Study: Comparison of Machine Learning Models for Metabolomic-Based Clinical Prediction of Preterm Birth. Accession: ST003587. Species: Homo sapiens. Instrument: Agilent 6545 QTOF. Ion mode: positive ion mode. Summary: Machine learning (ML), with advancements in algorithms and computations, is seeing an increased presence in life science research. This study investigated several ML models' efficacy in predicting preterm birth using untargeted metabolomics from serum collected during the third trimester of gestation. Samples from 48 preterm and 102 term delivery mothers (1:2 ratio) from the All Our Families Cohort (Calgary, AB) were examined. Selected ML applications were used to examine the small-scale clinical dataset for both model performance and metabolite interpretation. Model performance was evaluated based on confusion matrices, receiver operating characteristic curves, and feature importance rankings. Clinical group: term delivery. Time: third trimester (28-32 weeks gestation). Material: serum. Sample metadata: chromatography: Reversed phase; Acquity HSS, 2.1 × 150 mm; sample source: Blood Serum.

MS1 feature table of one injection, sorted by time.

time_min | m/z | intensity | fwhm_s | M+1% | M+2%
7.60 | 239.125 | 3.9e3 | 4 | 9 | -
7.60 | 230.247 | 3.1e3 | 5 | - | -
7.60 | 302.213 | 1.6e3 | 3 | 21 | -
7.60 | 637.411 | 9.7e2 | 9 | 34 | -
7.61 | 199.132 | 9.9e2 | 4 | - | -
7.61 | 594.357 | 6.5e2 | 9 | 69 | -
7.61 | 148.562 | 1.6e3 | 3 | - | -
7.61 | 405.250 | 8.1e2 | 3 | - | -
7.61 | 139.112 | 6.4e2 | 4 | - | -
7.61 | 593.384 | 6.2e2 | 8 | - | -
7.62 | 132.004 | 1.8e3 | 86 | - | -
7.62 | 301.139 | 8.6e2 | 3 | - | -
7.62 | 136.059 | 6.8e2 | 4 | - | -
7.62 | 239.161 | 6.7e2 | 4 | - | -
7.62 | 289.176 | 1.7e3 | 4 | 18 | -
7.62 | 423.196 | 1.0e3 | 8 | - | -
7.65 | 335.182 | 2.5e3 | 4 | 18 | -
7.65 | 367.171 | 9.9e2 | 4 | - | -
7.65 | 133.557 | 8.0e2 | 3 | - | -
7.66 | 409.218 | 2.2e3 | 5 | 21 | -
7.66 | 288.289 | 1.8e3 | 4 | 21 | -
7.66 | 421.182 | 1.5e3 | 4 | 29 | -
7.66 | 304.284 | 1.3e3 | 4 | - | -
7.66 | 172.169 | 9.6e2 | 4 | - | -
7.67 | 249.109 | 1.1e3 | 4 | - | -
7.68 | 98.096 | 2.1e3 | 3 | - | -
7.68 | 307.150 | 1.1e3 | 7 | - | -
7.68 | 469.268 | 6.1e2 | 11 | - | -
7.68 | 244.263 | 4.1e3 | 4 | 13 | -
7.68 | 513.294 | 5.9e2 | 12 | - | -
7.68 | 447.255 | 5.9e2 | 18 | - | -
7.69 | 315.215 | 1.4e3 | 7 | 20 | -
7.69 | 267.156 | 1.0e3 | 8 | - | -
7.70 | 203.104 | 1.9e3 | 4 | - | -
7.70 | 289.141 | 1.4e3 | 4 | - | -
7.71 | 206.117 | 2.3e3 | 4 | - | -
7.71 | 353.156 | 6.2e2 | 5 | - | -
7.71 | 343.294 | 1.1e3 | 3 | - | -
7.71 | 181.122 | 1.1e3 | 5 | - | -
7.71 | 316.187 | 5.9e2 | 3 | - | -
7.72 | 268.188 | 2.2e3 | 7 | - | -
7.72 | 519.291 | 1.6e3 | 4 | 26 | -
7.72 | 61.007 | 8.9e2 | 21 | - | -
7.72 | 288.645 | 8.3e2 | 6 | - | -
7.72 | 541.272 | 7.3e2 | 3 | - | -
7.72 | 253.140 | 4.0e3 | 4 | - | -
7.72 | 163.038 | 1.4e3 | 4 | - | -
7.72 | 303.268 | 6.3e2 | 7 | - | -
7.72 | 355.171 | 5.9e2 | 9 | - | -
7.73 | 231.062 | 4.2e3 | 4 | 11 | -
7.73 | 395.202 | 8.7e2 | 4 | - | -
7.73 | 149.023 | 6.3e2 | 4 | - | -
7.73 | 297.130 | 1.7e3 | 4 | - | -
7.73 | 397.182 | 1.1e3 | 6 | - | -
7.74 | 407.202 | 3.9e3 | 7 | 23 | -
7.74 | 333.165 | 1.1e3 | 6 | - | -
7.74 | 184.591 | 1.3e3 | 4 | - | -
7.75 | 271.189 | 3.3e3 | 3 | 16 | -
7.75 | 289.200 | 3.2e3 | 3 | 12 | -
7.75 | 162.127 | 1.0e3 | 3 | - | -
7.75 | 164.077 | 7.3e2 | 4 | - | -
7.76 | 180.101 | 7.5e2 | 5 | - | -
7.76 | 329.194 | 7.1e2 | 4 | - | -
7.77 | 68.993 | 1.4e3 | 92 | - | -
7.77 | 441.208 | 1.6e3 | 4 | 21 | -
7.78 | 302.268 | 1.8e3 | 4 | - | -
7.78 | 289.104 | 8.9e2 | 3 | - | -
7.79 | 263.161 | 2.8e3 | 8 | - | -
7.79 | 89.507 | 2.1e3 | 82 | - | -
7.79 | 363.213 | 7.7e2 | 4 | - | -
7.79 | 263.124 | 8.9e2 | 8 | - | -
7.81 | 281.171 | 1.6e3 | 13 | 20 | -
7.81 | 485.235 | 6.9e2 | 6 | - | -
7.82 | 214.253 | 6.2e2 | 8 | - | -
7.82 | 172.169 | 1.6e3 | 4 | - | -
7.82 | 313.161 | 8.2e2 | 4 | - | -
7.83 | 405.187 | 1.9e3 | 4 | 21 | -
7.84 | 252.229 | 1.1e3 | 6 | - | -
7.84 | 244.263 | 3.6e3 | 4 | 16 | -
7.84 | 459.487 | 2.5e3 | 3 | 28 | -
7.84 | 119.067 | 5.9e2 | 3 | - | -
7.85 | 139.581 | 6.1e2 | 4 | - | -
7.85 | 253.177 | 3.3e3 | 4 | 16 | -
7.85 | 251.124 | 2.1e3 | 5 | - | -
7.85 | 180.136 | 2.0e3 | 4 | - | -
7.85 | 250.114 | 1.3e3 | 5 | - | -
7.85 | 209.114 | 9.3e2 | 12 | - | -
7.85 | 443.262 | 6.0e2 | 4 | - | -
7.86 | 247.166 | 1.1e3 | 4 | - | -
7.86 | 461.271 | 7.2e2 | 5 | - | -
7.86 | 369.225 | 6.5e2 | 15 | - | -
7.87 | 200.164 | 7.8e2 | 4 | - | -
7.88 | 411.197 | 1.6e3 | 4 | 22 | -
7.88 | 293.135 | 9.9e2 | 10 | - | -
7.88 | 393.187 | 7.1e2 | 5 | - | -
7.88 | 304.284 | 4.8e3 | 4 | 18 | -
7.88 | 579.362 | 1.5e3 | 11 | 28 | -
7.88 | 601.364 | 9.7e2 | 10 | - | -
7.88 | 579.853 | 7.2e2 | 9 | - | -
7.89 | 535.337 | 2.1e3 | 12 | - | -
7.89 | 337.161 | 9.7e2 | 5 | - | -
7.89 | 623.389 | 9.6e2 | 11 | - | -
7.90 | 286.273 | 1.1e3 | 7 | - | -
7.90 | 491.313 | 3.2e3 | 11 | - | -
7.91 | 403.265 | 4.0e3 | 11 | 21 | -
7.91 | 557.339 | 1.4e3 | 10 | 57 | -
7.91 | 535.827 | 8.6e2 | 11 | - | -
7.92 | 322.200 | 1.5e3 | 3 | - | -
7.92 | 583.253 | 9.3e2 | 4 | 36 | -
7.92 | 447.289 | 4.1e3 | 12 | 20 | -
7.92 | 492.318 | 6.0e2 | 12 | - | -
7.93 | 295.150 | 1.8e3 | 5 | 16 | -
7.93 | 491.801 | 1.1e3 | 10 | - | -
7.94 | 513.313 | 2.3e3 | 10 | 19 | -
7.94 | 413.135 | 1.3e3 | 8 | - | -
7.94 | 633.253 | 6.6e2 | 4 | - | -
7.95 | 150.016 | 3.1e3 | 4 | - | -
7.95 | 219.047 | 3.1e3 | 4 | 13 | -
7.95 | 347.040 | 3.1e3 | 3 | 41 | -
7.95 | 302.999 | 2.7e3 | 4 | - | -
7.95 | 179.013 | 2.4e3 | 4 | 32 | -
7.95 | 178.013 | 2.3e3 | 4 | 22 | -
7.95 | 180.963 | 2.1e3 | 4 | - | -
7.95 | 158.519 | 1.6e3 | 4 | 27 | -
7.95 | 162.038 | 1.2e3 | 4 | 33 | -
7.95 | 328.151 | 1.1e3 | 3 | 32 | -
7.95 | 180.012 | 1.1e3 | 4 | - | -
7.95 | 319.988 | 9.9e2 | 4 | - | -
7.95 | 259.534 | 8.7e2 | 3 | - | -
7.95 | 239.019 | 7.2e2 | 3 | - | -
7.95 | 469.287 | 2.2e3 | 11 | 53 | -
7.95 | 315.213 | 1.8e3 | 6 | - | -
7.95 | 150.513 | 1.3e3 | 3 | - | -
7.95 | 459.067 | 1.3e3 | 4 | 31 | -
7.95 | 175.024 | 1.1e3 | 4 | - | -
7.95 | 125.005 | 7.3e2 | 3 | - | -
7.95 | 236.074 | 7.0e2 | 5 | - | -
7.95 | 456.060 | 6.2e2 | 2 | - | -
7.96 | 321.166 | 4.3e3 | 3 | 15 | -
7.96 | 302.268 | 3.7e3 | 4 | 22 | -
7.96 | 359.239 | 1.7e3 | 10 | 19 | -
7.96 | 129.001 | 1.4e3 | 5 | - | -
7.96 | 513.814 | 1.1e3 | 10 | 40 | -
7.96 | 171.026 | 1.1e3 | 4 | - | -
7.96 | 339.176 | 1.0e3 | 6 | - | -
7.97 | 249.109 | 9.3e2 | 4 | - | -
7.97 | 303.156 | 2.0e3 | 4 | - | -
7.97 | 322.168 | 6.6e2 | 3 | - | -
7.97 | 375.213 | 5.9e2 | 5 | - | -
7.98 | 321.107 | 6.6e2 | 3 | - | -
7.98 | 385.220 | 2.9e3 | 4 | 24 | -
7.98 | 212.088 | 1.3e3 | 5 | - | -
7.98 | 292.188 | 8.6e2 | 4 | - | -
7.98 | 247.176 | 6.1e2 | 4 | - | -
7.99 | 367.210 | 2.2e3 | 4 | 19 | -
7.99 | 225.195 | 1.5e3 | 4 | - | -
7.99 | 447.775 | 1.0e3 | 9 | - | -
7.99 | 379.207 | 9.7e2 | 4 | - | -
8.00 | 301.252 | 7.8e2 | 4 | - | -
8.00 | 172.169 | 4.0e3 | 4 | 11 | -
8.00 | 286.273 | 3.2e3 | 4 | 18 | -
8.00 | 439.228 | 7.1e2 | 4 | - | -
8.01 | 425.762 | 7.7e2 | 10 | - | -
8.01 | 249.205 | 6.5e2 | 5 | - | -
8.01 | 205.119 | 9.9e2 | 5 | - | -
8.01 | 251.162 | 8.1e2 | 8 | - | -
8.02 | 255.158 | 1.6e3 | 4 | - | -
8.02 | 294.203 | 1.3e3 | 4 | - | -
8.02 | 273.145 | 1.2e3 | 6 | - | -
8.03 | 249.145 | 2.1e3 | 9 | - | -
8.04 | 265.104 | 1.9e3 | 4 | - | -
8.04 | 425.260 | 1.6e3 | 11 | - | -
8.04 | 381.233 | 6.0e2 | 12 | - | -
8.04 | 101.949 | 1.6e3 | 129 | - | -
8.05 | 247.130 | 2.3e3 | 4 | - | -
8.05 | 142.976 | 1.4e3 | 129 | - | -
8.05 | 420.197 | 5.8e2 | 4 | - | -
8.06 | 225.148 | 1.0e3 | 4 | - | -
8.06 | 223.130 | 7.3e2 | 8 | - | -
8.07 | 81.520 | 9.4e2 | 27 | - | -
8.08 | 128.951 | 1.6e3 | 86 | - | -
8.08 | 332.182 | 1.5e3 | 3 | - | -
8.09 | 289.140 | 2.7e3 | 3 | 17 | -
8.09 | 209.153 | 1.4e3 | 3 | - | -
8.09 | 160.956 | 6.5e2 | 81 | - | -
8.10 | 261.109 | 7.5e2 | 4 | - | -
8.10 | 353.192 | 2.0e3 | 5 | 18 | -
8.11 | 307.187 | 2.2e3 | 4 | 21 | -
8.11 | 311.181 | 1.1e3 | 5 | - | -
8.11 | 178.123 | 3.1e3 | 4 | 12 | -
8.11 | 385.221 | 1.5e3 | 3 | 17 | -
8.12 | 212.088 | 1.4e3 | 3 | 27 | -
8.12 | 417.244 | 6.8e2 | 7 | - | -
8.13 | 330.166 | 7.0e2 | 7 | - | -
8.13 | 425.213 | 2.3e3 | 4 | 22 | -
8.13 | 281.135 | 7.8e2 | 6 | - | -
8.13 | 323.181 | 6.8e2 | 26 | - | -
8.13 | 359.181 | 5.9e2 | 16 | - | -
8.14 | 265.103 | 3.0e3 | 4 | 17 | -
8.14 | 186.956 | 1.2e3 | 85 | - | -
